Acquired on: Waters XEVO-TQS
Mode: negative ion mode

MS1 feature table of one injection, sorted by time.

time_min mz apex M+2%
6.32 310.298 1.1e7 -
6.32 314.588 1.0e7 -
6.32 442.006 9.2e6 -
6.32 146.494 8.0e6 -
6.32 413.066 6.8e6 -
6.32 412.810 6.4e6 -
6.32 182.740 6.1e6 -
6.32 412.682 5.8e6 -
6.32 277.001 5.6e6 -
6.32 276.937 5.1e6 -
6.32 182.868 4.9e6 -
6.32 118.636 4.2e6 -
6.36 146.814 1.4e7 -
6.36 146.750 1.4e7 -
6.36 322.848 1.3e7 -
6.36 174.351 8.5e6 -
6.36 413.194 8.2e6 -
6.36 413.322 6.4e6 -
6.36 440.534 6.4e6 -
6.36 226.798 5.9e6 -
6.36 276.873 5.3e6 -
6.36 247.417 4.6e6 -
6.36 277.129 4.4e6 -
6.36 212.710 4.2e6 -
6.36 276.617 4.0e6 -
6.39 146.878 1.4e7 -
6.39 147.134 1.4e7 -
6.39 146.942 1.4e7 -
6.39 147.070 1.3e7 -
6.39 146.622 1.2e7 -
6.39 175.504 1.1e7 -
6.39 147.262 9.7e6 -
6.39 305.367 6.9e6 -
6.39 226.670 6.4e6 -
6.39 276.745 5.1e6 -
6.39 147.390 4.6e6 -
6.39 213.030 4.4e6 -
6.39 276.553 4.4e6 -
6.39 226.862 4.3e6 -
6.39 277.193 3.4e6 -
